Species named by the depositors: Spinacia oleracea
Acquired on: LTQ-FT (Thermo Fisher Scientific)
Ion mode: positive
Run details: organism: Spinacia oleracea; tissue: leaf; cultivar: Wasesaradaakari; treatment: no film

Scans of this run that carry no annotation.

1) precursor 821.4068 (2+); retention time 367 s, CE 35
- top, above 70% of base peak: 1246.6688, 1226.4357, 668.2581
- high, 30-70%: 1227.4348, 1133.4207, 701.9774, 733.5125, 804.6149, 478.2895, 396.2994, 690.9196, 1170.4688, 648.2214, 660.0554, 677.0912, 747.3046, 730.2137, 803.8184
- mid, 10-30%: 669.0938, 682.2884, 738.6396, 682.9103, 1142.0442, 725.0687, 1169.7157, 748.1470, 771.2312, 791.5489, 1070.4709, 1169.0891, 684.7643, 577.3437, 1363.7721, 799.5514, 685.6612, 1134.3925

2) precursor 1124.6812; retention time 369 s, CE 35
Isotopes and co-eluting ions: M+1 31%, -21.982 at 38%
- top, above 70% of base peak: 1066.5669, 1065.5856
- mid, 10-30%: 1106.5300, 1105.5518
- low, below 10%: 995.5780, 994.4967, 1038.5150, 1037.5640, 1067.5500, 1096.5613, 863.3964, 864.4673, 1095.5295, 898.5212, 949.5551, 1061.6194, 948.4669, 1062.6890, 1107.5775, 899.5782, 966.4537, 882.5135, 881.4730

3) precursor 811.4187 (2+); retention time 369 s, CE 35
- top, above 70% of base peak: 736.5643
- high, 30-70%: 680.0513
- mid, 10-30%: 666.0635, 1164.4398, 788.0861, 722.6291, 737.4547, 1165.4695, 1221.4996, 680.9866
- low, below 10%: 1065.3341, 793.1243, 1222.4712, 727.9971, 1066.3757, 723.4832, 994.4622, 666.8856, 789.0102, 308.1927, 995.4341, 1223.5192, 1166.5132, 794.0616, 727.2886, 671.8781, 1067.3884, 439.2079, 456.2335, 671.1407, 421.2251, 657.6147, 1181.4835, 555.2304, 538.2835, 1137.5767

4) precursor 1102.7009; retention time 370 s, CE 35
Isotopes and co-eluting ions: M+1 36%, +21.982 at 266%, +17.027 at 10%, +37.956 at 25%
- top, above 70% of base peak: 666.3234
- high, 30-70%: 665.2459, 1084.6588, 1044.2937
- mid, 10-30%: 647.2500, 648.3609, 486.2684, 893.3839, 1084.0479, 892.4080
- low, below 10%: 607.2422, 608.3923, 504.1960, 485.2316, 391.3666, 339.2301, 875.3057, 505.2268, 745.9741, 372.4423, 357.0251, 515.4636, 619.3938, 599.3540, 988.9661, 487.1174, 860.3517, 367.1143, 1074.8164, 534.7784, 392.3548, 859.5778, 834.1194, 1044.9860, 620.1945, 632.1903

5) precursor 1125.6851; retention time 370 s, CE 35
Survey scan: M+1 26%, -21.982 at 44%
- top, above 70% of base peak: 1067.5919
- mid, 10-30%: 1107.5923, 1066.5120
- low, below 10%: 996.5356, 1068.6604, 1039.5389, 1097.6127, 1063.7040, 865.5161, 950.6487, 995.7896, 864.2712, 1108.5544, 900.6022, 968.1615, 1038.5703, 994.7548

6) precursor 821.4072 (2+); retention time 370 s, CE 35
- top, above 70% of base peak: 1226.4941, 682.3124
- high, 30-70%: 1169.3708, 804.0946, 1227.5444, 1070.4358, 1133.5074, 690.9142, 1170.4580, 1363.5626, 583.4218, 1247.7120, 798.7657, 1246.7363, 733.4064, 668.3525
- mid, 10-30%: 758.1993, 676.9734, 684.3807, 478.2421, 1141.4551, 790.7752, 577.4369, 724.7158, 673.4260, 701.7672, 695.3829, 396.4155, 648.3563, 656.0206, 693.0297, 999.4068, 379.1998, 738.9584, 730.9581, 805.2092

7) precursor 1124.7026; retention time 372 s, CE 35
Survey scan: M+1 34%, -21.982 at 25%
- top, above 70% of base peak: 1066.6764
- high, 30-70%: 1106.6954
- mid, 10-30%: 1067.6506, 1065.5388
- low, below 10%: 995.7256, 674.3242, 1062.8420, 949.6516, 1096.5804, 912.9219, 883.9761, 924.2643, 1107.7216, 836.3679, 587.4855, 1063.6599, 899.6287, 993.5967, 978.3182, 853.6012, 432.2417, 863.1068, 882.4896, 1041.2614, 799.8014, 852.4745, 655.6101, 1097.6593, 996.3832, 782.0905, 1078.9280, 994.3904, 605.3453

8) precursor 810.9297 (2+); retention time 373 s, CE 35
- top, above 70% of base peak: 736.5228
- high, 30-70%: 679.7886, 680.4652
- mid, 10-30%: 1164.4304, 666.0556, 788.0425, 722.9433, 1165.5071, 737.3963, 1065.3438, 1221.4502
- low, below 10%: 722.2945, 1222.4603, 793.6391, 727.6458, 792.8362, 994.3102, 308.3079, 1066.4640, 788.9753, 1166.6149, 728.3793, 779.9495, 995.3028, 438.9824, 681.4187, 1358.9535, 666.9988, 1223.4292, 688.3095, 670.8140, 457.1552, 538.2238, 421.4561, 1181.6438, 1136.5212

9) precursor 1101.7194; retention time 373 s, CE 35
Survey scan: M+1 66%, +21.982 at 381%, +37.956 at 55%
- top, above 70% of base peak: 665.3282
- mid, 10-30%: 1083.5197, 647.3553, 485.3357, 1043.3635
- low, below 10%: 486.2142, 607.3209, 970.5115, 891.3828, 892.1898, 598.4406, 873.5807, 646.7343, 339.0916, 632.3585, 357.1677, 637.3866, 988.4641, 536.2764, 776.9110, 504.1393, 745.0706, 514.0630, 372.2349, 390.9959, 817.4384, 874.4371, 730.0925, 366.8379, 746.0724, 606.6434, 579.2466, 763.4706, 470.2305, 859.5516, 892.8057

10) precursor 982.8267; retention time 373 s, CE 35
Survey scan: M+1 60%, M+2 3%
- top, above 70% of base peak: 735.9847, 810.9492
- high, 30-70%: 406.9095, 879.9730

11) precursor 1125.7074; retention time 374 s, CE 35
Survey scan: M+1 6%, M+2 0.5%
- top, above 70% of base peak: 1067.7183
- mid, 10-30%: 1107.3516, 1068.5211, 898.5615, 996.3407
- low, below 10%: 950.4958, 1063.4463, 710.4070, 787.4392, 1097.8022, 900.6442, 1108.0625, 819.1758, 558.1678

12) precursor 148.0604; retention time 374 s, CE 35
- top, above 70% of base peak: 130.0692
- mid, 10-30%: 102.1181
- low, below 10%: 84.1094, 131.1387

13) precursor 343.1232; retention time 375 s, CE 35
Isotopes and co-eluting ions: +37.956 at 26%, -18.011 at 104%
- top, above 70% of base peak: 324.9446
- mid, 10-30%: 180.8880
- low, below 10%: 315.1546, 163.0213, 288.7063, 145.0719, 320.2319, 274.0832, 307.2782, 245.1242, 255.0400, 296.6832, 228.0775

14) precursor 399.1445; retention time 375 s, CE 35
- top, above 70% of base peak: 250.0830
- high, 30-70%: 298.2010
- low, below 10%: 136.1211, 264.2354

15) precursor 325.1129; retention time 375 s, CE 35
- top, above 70% of base peak: 268.1615
- high, 30-70%: 163.0261, 269.2313
- mid, 10-30%: 145.1008, 270.9020, 288.9277
- low, below 10%: 127.1549, 212.2574, 307.2041

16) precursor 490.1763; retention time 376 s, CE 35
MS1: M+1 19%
- top, above 70% of base peak: 148.0799
- low, below 10%: 471.9584, 400.2352, 454.2024

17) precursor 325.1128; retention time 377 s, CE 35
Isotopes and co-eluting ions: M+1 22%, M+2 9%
- top, above 70% of base peak: 268.1371
- high, 30-70%: 162.9973
- mid, 10-30%: 269.1823, 145.0670, 270.9716, 288.8236
- low, below 10%: 127.1561, 307.0604, 212.0885, 97.1133, 253.0632, 281.7024

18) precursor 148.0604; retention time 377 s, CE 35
- top, above 70% of base peak: 130.0719
- mid, 10-30%: 102.1667
- low, below 10%: 84.1408, 131.1559

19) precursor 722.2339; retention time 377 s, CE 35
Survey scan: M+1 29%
- top, above 70% of base peak: 366.1396
- high, 30-70%: 559.9989
- mid, 10-30%: 204.1618
- low, below 10%: 251.2614

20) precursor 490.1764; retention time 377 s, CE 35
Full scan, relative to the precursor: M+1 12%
- top, above 70% of base peak: 148.1000
- low, below 10%: 472.9553, 471.3780, 279.0829

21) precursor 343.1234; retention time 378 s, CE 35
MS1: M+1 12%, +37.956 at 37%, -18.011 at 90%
- top, above 70% of base peak: 324.9205
- low, below 10%: 181.0544, 289.0226, 253.1890, 307.1986, 208.9464, 271.0465, 244.7939, 277.0442, 108.9030, 283.2295

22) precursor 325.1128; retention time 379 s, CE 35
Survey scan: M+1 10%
- top, above 70% of base peak: 268.1527
- high, 30-70%: 288.8569, 163.0368
- mid, 10-30%: 269.1740, 145.0998, 271.1021
- low, below 10%: 288.1636, 307.1740, 253.1387, 212.1537, 259.1078, 246.9733, 204.0932, 223.0785, 228.9143, 109.1263

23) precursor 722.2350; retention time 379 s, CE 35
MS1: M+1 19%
- top, above 70% of base peak: 366.1717
- high, 30-70%: 560.0146
- mid, 10-30%: 204.1128
- low, below 10%: 559.4062

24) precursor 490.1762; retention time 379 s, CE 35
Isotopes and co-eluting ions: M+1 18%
- top, above 70% of base peak: 148.0832
- low, below 10%: 309.9673, 471.2055

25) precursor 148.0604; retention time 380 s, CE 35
- top, above 70% of base peak: 130.0414
- mid, 10-30%: 102.1258
- low, below 10%: 84.1135, 131.0870

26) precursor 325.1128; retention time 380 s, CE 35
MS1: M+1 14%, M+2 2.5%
- top, above 70% of base peak: 288.9444
- high, 30-70%: 270.9644, 268.1642
- mid, 10-30%: 288.2811, 163.0517, 145.0726, 258.9077, 269.2090, 253.2440, 306.9784
- low, below 10%: 223.0342, 247.0809, 216.9064, 199.1679, 257.9091, 229.1326, 241.1760, 235.1215, 109.1024, 192.7940, 211.0987, 212.1366, 225.1629

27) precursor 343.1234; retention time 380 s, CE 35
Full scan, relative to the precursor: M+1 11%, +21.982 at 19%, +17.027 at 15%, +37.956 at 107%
- top, above 70% of base peak: 324.8375
- mid, 10-30%: 325.8959, 289.7435, 270.9854
- low, below 10%: 315.1549, 288.7426, 253.0691, 298.9280, 307.0082, 333.8039, 287.9480, 274.0349, 290.3441, 300.0690, 297.0394, 328.1581, 311.2389, 145.1810, 259.0605, 223.2253, 275.0621, 316.2661, 227.0226, 128.0397, 211.0589, 110.1427, 284.8763, 122.9707, 122.1374, 270.0548, 286.0767, 298.0952

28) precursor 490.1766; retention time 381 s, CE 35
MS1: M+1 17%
- top, above 70% of base peak: 148.1812
- low, below 10%: 472.0490, 328.0963, 310.0619, 373.0435, 412.2725

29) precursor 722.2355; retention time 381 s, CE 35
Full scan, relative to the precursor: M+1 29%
- top, above 70% of base peak: 366.1412
- high, 30-70%: 560.0226
- mid, 10-30%: 204.0943
- low, below 10%: 559.2063, 679.6613, 523.2347, 548.8070

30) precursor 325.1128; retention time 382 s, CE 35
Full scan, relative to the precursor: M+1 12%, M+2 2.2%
- top, above 70% of base peak: 288.9169
- high, 30-70%: 271.0687
- mid, 10-30%: 288.2173, 162.9495, 252.9570, 259.0516, 145.1046
- low, below 10%: 307.0677, 223.2285, 247.1610, 216.9371, 269.2550, 258.1817, 199.0741, 268.2498, 229.1561, 241.0380, 192.8988, 235.0964, 211.0443, 97.0919, 205.1343

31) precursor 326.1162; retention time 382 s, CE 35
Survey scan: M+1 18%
- top, above 70% of base peak: 269.1862
- mid, 10-30%: 268.1213, 289.8629, 282.1273, 270.1547
- low, below 10%: 272.0121, 213.1491, 288.8481, 259.8847, 163.0848, 212.0732, 164.0518, 306.8516, 258.9476, 254.0234, 308.2108, 145.0852, 127.0059

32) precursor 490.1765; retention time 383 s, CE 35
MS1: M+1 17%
- top, above 70% of base peak: 148.1243
- low, below 10%: 310.0481, 325.0209, 472.0244

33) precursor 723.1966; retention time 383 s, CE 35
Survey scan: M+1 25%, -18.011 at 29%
- top, above 70% of base peak: 366.1064
- high, 30-70%: 559.8943
- mid, 10-30%: 367.1672
- low, below 10%: 204.1247, 560.7752, 543.0974, 582.9310, 545.1588, 205.0731, 465.9142, 339.0933, 525.9264

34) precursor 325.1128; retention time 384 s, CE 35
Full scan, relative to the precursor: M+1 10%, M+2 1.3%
- top, above 70% of base peak: 288.8920
- high, 30-70%: 270.9970
- mid, 10-30%: 288.2516, 163.0024, 258.9660, 253.0745, 127.1701
- low, below 10%: 307.1007, 223.0804, 247.0171, 268.1429, 216.9748, 257.9530, 199.0716, 269.2693, 229.1536, 240.8249, 193.0012, 211.1756, 235.1162, 225.1144, 205.0374

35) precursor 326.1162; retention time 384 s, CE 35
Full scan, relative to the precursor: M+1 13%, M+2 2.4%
- top, above 70% of base peak: 269.1879
- high, 30-70%: 290.0032, 289.1603
- mid, 10-30%: 272.0916, 281.9529, 254.1623, 162.8710
- low, below 10%: 270.2300, 259.8885, 308.0885, 224.0121, 146.1623, 213.0952, 163.9816, 127.1704, 145.1313, 307.3758, 212.0916, 288.0956, 128.1505, 271.2113, 259.0335, 217.9686, 216.9216, 196.1932, 253.1155, 230.2475, 226.2441

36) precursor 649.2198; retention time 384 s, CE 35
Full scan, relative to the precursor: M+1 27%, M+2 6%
- top, above 70% of base peak: 325.0210
- mid, 10-30%: 462.5598, 253.1973, 271.0498, 419.0547, 491.9733

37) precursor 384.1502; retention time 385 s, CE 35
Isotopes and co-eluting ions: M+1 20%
- top, above 70% of base peak: 324.9073
- mid, 10-30%: 289.0026
- low, below 10%: 288.2328, 222.1920, 271.0663, 203.1892, 162.8516, 204.1122, 127.1475, 258.8272, 315.3180

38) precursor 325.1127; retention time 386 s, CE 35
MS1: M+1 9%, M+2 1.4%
- top, above 70% of base peak: 288.8083
- high, 30-70%: 271.0109
- mid, 10-30%: 162.9707, 252.9681, 259.0106, 288.1474, 144.9978, 127.1277
- low, below 10%: 307.0091, 223.1403, 247.1711, 268.1580, 199.0616, 257.9307, 217.1297, 229.1272, 287.2423, 269.2463, 192.9825, 97.0671, 235.0302, 241.0709, 211.1401, 109.1089, 243.1106

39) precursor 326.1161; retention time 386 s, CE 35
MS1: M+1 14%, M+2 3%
- top, above 70% of base peak: 269.2234
- mid, 10-30%: 268.1663, 289.8632, 288.8152
- low, below 10%: 282.0825, 270.1703, 308.1183, 213.0459, 259.2408, 271.1361, 253.9604, 272.0994, 162.9276, 128.0244, 212.0835, 185.0235, 294.0422, 164.0800

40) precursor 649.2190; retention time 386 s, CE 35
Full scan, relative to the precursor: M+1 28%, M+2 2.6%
- top, above 70% of base peak: 325.2966, 487.2601
- high, 30-70%: 631.2477
